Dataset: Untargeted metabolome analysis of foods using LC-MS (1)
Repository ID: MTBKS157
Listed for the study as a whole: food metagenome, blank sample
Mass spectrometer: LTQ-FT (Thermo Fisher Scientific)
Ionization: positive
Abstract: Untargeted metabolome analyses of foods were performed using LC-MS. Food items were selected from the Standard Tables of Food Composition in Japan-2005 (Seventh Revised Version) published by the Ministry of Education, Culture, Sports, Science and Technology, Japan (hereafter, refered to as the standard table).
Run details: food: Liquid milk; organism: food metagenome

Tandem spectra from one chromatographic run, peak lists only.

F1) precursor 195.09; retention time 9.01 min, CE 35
mz;rel_int
88.9291;37
110.0578;63
133.0106;246
137.9869;1000
147.0913;36
153.9838;122
163.1893;69
177.0439;208

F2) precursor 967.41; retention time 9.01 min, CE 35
mz;rel_int
564.8556;668
746.9581;490
945.4461;1000

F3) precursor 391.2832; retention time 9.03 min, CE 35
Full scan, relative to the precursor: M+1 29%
mz;rel_int
148.8539;1000
149.9386;157
166.9574;177
261.2621;155
262.0037;61
279.1625;250
280.2639;153
347.2550;236
374.7043;77
376.9680;149

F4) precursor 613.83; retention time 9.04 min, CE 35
mz;rel_int
307.2799;1000
523.3909;928

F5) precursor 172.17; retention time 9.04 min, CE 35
mz;rel_int
90.0440;42
112.9132;62
130.1601;145
130.9190;1000
135.9454;134
154.0635;87
155.1010;188

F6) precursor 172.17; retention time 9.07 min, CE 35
mz;rel_int
125.9088;84
130.8647;1000
136.1493;34
151.0002;121
152.1181;64

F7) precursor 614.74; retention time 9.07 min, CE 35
mz;rel_int
518.1619;1000

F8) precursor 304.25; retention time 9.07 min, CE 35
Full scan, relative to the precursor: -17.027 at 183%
mz;rel_int
171.9073;49
186.8217;83
257.9656;154
262.9008;1000
263.8253;103
276.7201;134
280.6955;134
286.7002;648
295.0580;159
295.7937;320

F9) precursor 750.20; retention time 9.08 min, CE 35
mz;rel_int
735.5895;1000

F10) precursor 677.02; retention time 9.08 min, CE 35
mz;rel_int
599.4182;335
659.3819;485
664.7744;1000

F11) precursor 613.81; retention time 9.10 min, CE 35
mz;rel_int
192.3308;305
561.0116;398
595.0688;1000

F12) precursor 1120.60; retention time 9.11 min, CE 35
mz;rel_int
390.2412;870
776.1760;1000
990.1626;306

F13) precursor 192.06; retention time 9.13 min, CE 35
mz;rel_int
118.9903;139
145.8163;199
151.9516;174
163.9952;645
165.0691;326
171.0587;1000
174.1890;382

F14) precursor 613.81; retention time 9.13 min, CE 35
mz;rel_int
521.2186;307
568.0452;678
583.8328;573
598.3300;1000

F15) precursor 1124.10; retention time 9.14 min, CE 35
mz;rel_int
880.9329;473
1055.7076;1000

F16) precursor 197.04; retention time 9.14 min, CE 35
mz;rel_int
110.9806;51
137.8991;63
139.0080;55
150.8407;1000
155.1945;143
155.9856;254
161.0744;34
179.0777;83

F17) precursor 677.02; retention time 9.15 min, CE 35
mz;rel_int
530.6892;403
562.1863;848
583.3301;1000
652.9930;961

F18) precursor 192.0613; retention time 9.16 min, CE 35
mz;rel_int
150.9150;1000
164.0446;673
169.1368;481
183.1527;397

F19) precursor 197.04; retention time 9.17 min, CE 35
mz;rel_int
150.7766;1000
156.0529;29
176.5838;52

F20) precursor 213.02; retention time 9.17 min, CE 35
mz;rel_int
84.9772;115
114.0244;24
128.9990;27
149.1635;22
164.9653;68
171.7859;194
181.1784;64
183.0760;97
195.1763;1000
201.0010;315

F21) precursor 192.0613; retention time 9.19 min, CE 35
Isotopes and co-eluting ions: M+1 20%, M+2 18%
mz;rel_int
114.9469;110
135.8774;145
150.9829;1000
156.0731;503
162.1392;159
163.9856;295
169.1990;224
170.9906;168
175.1149;122
179.7929;112

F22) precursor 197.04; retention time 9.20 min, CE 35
mz;rel_int
119.0459;28
150.8615;1000
155.9122;51
160.8968;24
179.0020;84
182.1559;23
188.1584;38

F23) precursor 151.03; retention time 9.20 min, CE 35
mz;rel_int
109.8738;1000
127.7623;45
130.4237;61

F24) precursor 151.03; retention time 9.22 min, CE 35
mz;rel_int
109.9297;1000
127.8810;61
130.4551;65
139.2642;24

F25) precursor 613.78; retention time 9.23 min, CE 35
mz;rel_int
542.0156;72
566.9028;591
585.4285;1000

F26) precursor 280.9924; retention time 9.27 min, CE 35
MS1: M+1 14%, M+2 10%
mz;rel_int
239.8040;1000
257.1642;20

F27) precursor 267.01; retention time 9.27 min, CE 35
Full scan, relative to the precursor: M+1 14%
mz;rel_int
225.3373;58
225.9683;1000
243.7736;152

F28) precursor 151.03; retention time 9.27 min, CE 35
mz;rel_int
109.8806;1000
127.7670;55
130.3567;59
139.3494;26

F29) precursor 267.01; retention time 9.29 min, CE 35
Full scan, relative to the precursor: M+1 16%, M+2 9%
mz;rel_int
225.8191;1000
243.7132;134

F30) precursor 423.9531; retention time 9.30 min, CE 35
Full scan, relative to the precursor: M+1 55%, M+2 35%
mz;rel_int
310.2454;27
382.8871;1000
400.2293;146

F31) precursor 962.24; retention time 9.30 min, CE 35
mz;rel_int
368.7592;1000
562.2551;448
640.0887;368

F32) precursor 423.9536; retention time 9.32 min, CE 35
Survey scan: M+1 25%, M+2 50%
mz;rel_int
382.9376;1000
399.9188;77
400.7156;92

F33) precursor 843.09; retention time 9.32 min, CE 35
mz;rel_int
797.1119;1000

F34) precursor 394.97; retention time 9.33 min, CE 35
mz;rel_int
233.1586;184
281.7765;636
318.7629;181
331.0503;190
341.0852;303
348.9615;1000
351.1498;296
367.0238;678
371.9986;227
381.3233;410

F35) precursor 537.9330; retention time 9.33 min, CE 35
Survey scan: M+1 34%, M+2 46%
mz;rel_int
422.4741;150
423.9691;78
464.9903;112
491.4484;457
492.1518;1000
492.9026;140
496.4247;112
509.8093;320
510.8214;118
520.1673;64

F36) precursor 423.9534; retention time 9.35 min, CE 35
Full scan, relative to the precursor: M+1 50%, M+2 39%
mz;rel_int
310.9914;41
383.8499;1000
400.9555;21
401.6604;130

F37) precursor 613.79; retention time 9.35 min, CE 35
mz;rel_int
499.0905;32
519.0330;20
540.2548;29
541.0410;26
566.8420;1000
567.8933;668
583.3971;42
584.2839;151
585.3141;274
599.1777;32

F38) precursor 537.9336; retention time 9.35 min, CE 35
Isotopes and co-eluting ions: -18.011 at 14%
mz;rel_int
425.0735;69
439.2997;62
442.8641;28
446.9673;43
463.1195;73
493.1434;1000
494.1644;78
511.0002;496

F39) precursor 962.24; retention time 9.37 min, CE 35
mz;rel_int
847.8448;1000

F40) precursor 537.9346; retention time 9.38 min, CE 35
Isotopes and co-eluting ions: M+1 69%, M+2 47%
mz;rel_int
215.9215;44
424.8705;54
492.0964;1000
493.2460;73
504.2258;21
510.1147;111
520.7720;93

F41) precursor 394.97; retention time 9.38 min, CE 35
mz;rel_int
281.0640;1000
322.1913;246
335.2831;226
348.0284;458
349.1786;524
353.9886;504
365.3477;499
367.1560;369
372.1780;189
377.2039;277

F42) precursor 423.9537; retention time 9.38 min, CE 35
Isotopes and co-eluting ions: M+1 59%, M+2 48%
mz;rel_int
312.9131;117
384.2887;121
385.0061;1000
401.8690;36
402.6783;109

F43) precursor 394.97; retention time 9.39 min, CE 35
mz;rel_int
279.2261;819
280.8994;1000
299.0605;473
321.1164;270
336.6921;223
348.0637;667
349.2531;472
366.9573;909
368.1791;260
384.9689;278

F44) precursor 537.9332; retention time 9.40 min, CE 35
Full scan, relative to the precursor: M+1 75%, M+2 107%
mz;rel_int
424.0097;62
424.9708;138
464.1132;59
477.9946;50
480.8138;53
491.0250;46
492.0573;1000
492.9435;182
509.8062;308
510.8829;157

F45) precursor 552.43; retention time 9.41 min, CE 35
mz;rel_int
422.8093;172
437.0782;158
438.0904;1000
438.9575;804
442.8700;127
456.1017;359
478.9841;232
506.9821;658
525.0240;170

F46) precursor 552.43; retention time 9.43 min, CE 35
mz;rel_int
437.0826;188
438.0502;295
439.0339;483
479.1395;821
479.8427;135
494.9086;265
506.9888;1000
508.9874;85
523.0080;90
524.7984;155

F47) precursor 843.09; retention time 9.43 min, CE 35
mz;rel_int
413.0333;1000
612.8182;336
686.7241;497
729.0770;810
748.3857;941

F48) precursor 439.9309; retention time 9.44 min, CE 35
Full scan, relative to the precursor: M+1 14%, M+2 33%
mz;rel_int
240.1735;65
301.2260;43
326.0563;61
380.3765;70
398.8988;1000
413.8198;43
415.0783;39
416.0640;98
421.4068;86
426.2494;37

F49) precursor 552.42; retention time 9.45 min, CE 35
mz;rel_int
437.1691;163
438.8672;178
476.9639;78
478.0964;96
505.8922;136
507.1116;1000
513.9958;114
525.1241;722
534.9385;97
542.8447;130

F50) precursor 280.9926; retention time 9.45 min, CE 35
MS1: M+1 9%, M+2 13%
mz;rel_int
241.9330;1000
259.7656;91

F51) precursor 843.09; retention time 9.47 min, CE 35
mz;rel_int
728.4374;349
746.7183;1000
796.4344;803

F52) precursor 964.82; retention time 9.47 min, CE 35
mz;rel_int
259.3466;193
704.9118;614
846.5965;1000

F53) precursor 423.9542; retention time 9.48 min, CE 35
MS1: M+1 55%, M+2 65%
mz;rel_int
309.1960;22
311.0350;27
383.9217;1000
401.4854;137

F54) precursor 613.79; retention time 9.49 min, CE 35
mz;rel_int
469.4116;44
499.0308;134
540.0598;47
557.1110;38
566.8839;934
567.8241;1000
568.4487;29
573.9258;45
584.2896;207
585.2141;239

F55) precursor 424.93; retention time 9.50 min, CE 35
mz;rel_int
311.0750;72
383.4153;350
384.0221;1000
396.8397;22
401.4468;194
402.0683;48

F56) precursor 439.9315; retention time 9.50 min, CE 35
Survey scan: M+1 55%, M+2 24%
mz;rel_int
325.7038;34
342.9906;42
345.0153;59
384.8648;29
398.8677;1000
415.1940;58
416.0970;74
420.7761;37

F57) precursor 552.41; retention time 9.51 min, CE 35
mz;rel_int
431.2564;60
437.9544;73
438.9895;305
456.9045;136
457.9567;46
477.2829;63
479.1125;37
507.1226;1000
524.9169;390
529.9343;42

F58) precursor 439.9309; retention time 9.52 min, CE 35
mz;rel_int
325.3308;368
326.0428;93
342.8658;83
343.9063;135
355.1489;120
369.0166;89
393.2882;294
398.8763;1000
409.9262;156
428.8205;121

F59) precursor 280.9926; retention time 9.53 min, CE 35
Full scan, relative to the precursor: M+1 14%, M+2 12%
mz;rel_int
241.9467;1000
259.8029;97

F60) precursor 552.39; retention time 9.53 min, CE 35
mz;rel_int
436.1737;78
438.9659;66
479.1710;152
497.1863;123
507.0273;1000
523.2697;56
523.9803;127
524.9123;317
537.9423;92
